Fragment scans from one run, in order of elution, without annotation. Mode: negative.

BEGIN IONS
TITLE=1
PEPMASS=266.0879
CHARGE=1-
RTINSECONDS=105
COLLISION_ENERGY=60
59.012 43
71.012 23
79.956 32
80.964 100
144.836 25
161.028 25
END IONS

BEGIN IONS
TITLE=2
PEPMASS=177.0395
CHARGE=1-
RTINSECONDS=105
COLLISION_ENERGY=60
59.012 100
65.050 40
79.956 83
80.964 59
END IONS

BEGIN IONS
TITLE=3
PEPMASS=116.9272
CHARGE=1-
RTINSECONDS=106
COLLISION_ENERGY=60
99.924 100
100.924 9
116.927 14
END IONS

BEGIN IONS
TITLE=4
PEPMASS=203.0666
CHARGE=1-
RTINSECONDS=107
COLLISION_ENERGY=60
59.012 31
70.072 15
79.956 100
94.028 18
134.907 16
196.850 16
END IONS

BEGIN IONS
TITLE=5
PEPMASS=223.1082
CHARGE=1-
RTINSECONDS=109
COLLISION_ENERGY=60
61.987 12
66.033 4
72.035 3
79.956 5
80.964 14
81.027 3
94.028 100
102.932 4
END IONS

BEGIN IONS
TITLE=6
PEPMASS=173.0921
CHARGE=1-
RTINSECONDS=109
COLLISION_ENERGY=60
82.351 67
92.344 77
96.729 65
99.925 100
150.660 72
END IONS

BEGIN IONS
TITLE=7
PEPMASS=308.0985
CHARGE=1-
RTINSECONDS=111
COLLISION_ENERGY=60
79.956 49
80.051 45
80.964 100
87.924 42
113.061 44
126.873 45
135.941 48
END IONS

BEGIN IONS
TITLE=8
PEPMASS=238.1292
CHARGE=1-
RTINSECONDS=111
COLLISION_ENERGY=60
54.698 34
55.138 31
61.469 35
64.154 46
76.852 43
79.956 100
80.964 65
94.559 44
95.535 42
218.667 48
END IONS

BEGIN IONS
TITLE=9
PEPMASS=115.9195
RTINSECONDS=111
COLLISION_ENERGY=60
97.930 2
99.924 100
END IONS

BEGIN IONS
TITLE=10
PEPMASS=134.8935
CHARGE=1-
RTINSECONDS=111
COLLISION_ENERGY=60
50.070 86
52.061 65
54.068 67
60.905 94
65.925 76
70.991 78
72.043 87
73.984 84
79.030 82
80.892 86
81.081 81
86.046 88
88.917 83
90.922 84
91.084 80
96.874 75
106.883 86
106.985 98
113.051 98
114.950 81
117.047 100
124.050 88
127.890 87
130.830 87
END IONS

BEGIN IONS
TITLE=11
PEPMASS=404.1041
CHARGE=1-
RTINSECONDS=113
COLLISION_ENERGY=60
61.987 100
148.998 5
151.843 5
350.936 5
END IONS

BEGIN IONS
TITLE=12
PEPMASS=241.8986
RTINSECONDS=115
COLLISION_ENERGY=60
61.987 20
103.919 100
104.919 2
END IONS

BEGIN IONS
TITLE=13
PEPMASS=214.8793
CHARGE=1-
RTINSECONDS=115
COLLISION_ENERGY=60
61.987 81
99.924 1
103.919 7
122.893 100
144.008 3
END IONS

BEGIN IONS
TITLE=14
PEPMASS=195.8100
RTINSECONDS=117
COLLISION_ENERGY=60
61.987 23
103.919 100
END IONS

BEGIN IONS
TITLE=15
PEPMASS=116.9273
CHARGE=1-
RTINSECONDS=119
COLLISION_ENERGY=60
99.924 100
100.924 8
116.927 16
END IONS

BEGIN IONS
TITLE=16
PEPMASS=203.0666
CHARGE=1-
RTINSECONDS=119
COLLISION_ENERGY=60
50.499 65
52.924 67
59.012 74
61.854 63
62.653 78
63.795 68
65.340 70
69.427 70
74.795 100
95.635 73
95.825 72
103.919 95
107.697 99
END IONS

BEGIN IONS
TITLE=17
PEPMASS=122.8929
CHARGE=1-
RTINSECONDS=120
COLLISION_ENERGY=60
54.430 47
67.122 56
72.944 76
87.924 100
90.740 51
92.342 76
92.677 54
93.696 59
107.130 58
END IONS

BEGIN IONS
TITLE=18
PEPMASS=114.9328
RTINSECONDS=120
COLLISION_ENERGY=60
50.359 7
66.225 7
77.770 7
82.817 8
90.689 8
91.728 9
97.930 100
98.585 8
99.304 7
99.924 63
102.441 8
112.436 7
114.932 11
END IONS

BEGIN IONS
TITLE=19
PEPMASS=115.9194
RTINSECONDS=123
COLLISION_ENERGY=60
97.930 2
99.924 100
115.919 2
END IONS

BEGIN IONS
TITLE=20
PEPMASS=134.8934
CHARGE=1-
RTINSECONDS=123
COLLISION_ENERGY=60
92.148 100
END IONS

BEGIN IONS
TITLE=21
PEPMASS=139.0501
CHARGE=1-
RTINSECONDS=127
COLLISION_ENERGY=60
56.608 8
67.442 11
80.036 100
92.341 12
95.060 40
118.462 10
122.306 9
122.892 9
END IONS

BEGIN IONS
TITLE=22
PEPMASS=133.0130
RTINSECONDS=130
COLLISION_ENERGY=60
57.744 14
71.012 100
72.016 21
74.347 18
92.341 26
END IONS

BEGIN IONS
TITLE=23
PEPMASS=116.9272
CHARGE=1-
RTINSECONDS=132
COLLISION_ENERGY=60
99.924 100
100.924 10
116.927 16
END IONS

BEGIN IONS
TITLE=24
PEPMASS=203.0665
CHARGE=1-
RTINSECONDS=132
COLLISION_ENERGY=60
52.047 50
59.924 53
79.956 100
99.924 88
145.930 58
150.921 60
END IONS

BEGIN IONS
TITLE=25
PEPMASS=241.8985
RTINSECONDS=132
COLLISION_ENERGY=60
61.987 20
103.919 100
104.919 2
END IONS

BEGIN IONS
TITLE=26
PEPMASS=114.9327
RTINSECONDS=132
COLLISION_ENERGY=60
50.932 8
53.922 8
74.023 8
97.930 100
99.924 75
114.933 19
END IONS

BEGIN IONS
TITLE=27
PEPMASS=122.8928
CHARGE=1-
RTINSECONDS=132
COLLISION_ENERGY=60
58.786 64
61.916 63
63.327 61
72.659 63
77.356 77
87.924 100
END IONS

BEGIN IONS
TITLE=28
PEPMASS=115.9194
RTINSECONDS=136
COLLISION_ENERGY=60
97.930 3
99.924 100
END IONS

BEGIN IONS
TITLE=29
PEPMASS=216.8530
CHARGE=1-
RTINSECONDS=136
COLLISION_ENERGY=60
61.987 87
75.095 3
99.924 41
116.927 4
124.890 100
142.854 3
166.885 3
END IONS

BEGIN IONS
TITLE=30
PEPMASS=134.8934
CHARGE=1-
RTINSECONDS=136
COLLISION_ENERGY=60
50.184 68
54.628 78
71.607 79
91.427 78
93.945 85
106.342 100
END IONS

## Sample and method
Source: Rattus norvegicus
MS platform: Thermo Q Exactive Orbitrap
Health: CCl4-induced liver fibrosis
Material: feces
Dose: 100 mg/kg body weight
Time: 2 weeks
Sample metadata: chromatography: Reversed phase; ACQUITY UPLC HSS T3 (100 x 2.1mm, 1.8um)
Title: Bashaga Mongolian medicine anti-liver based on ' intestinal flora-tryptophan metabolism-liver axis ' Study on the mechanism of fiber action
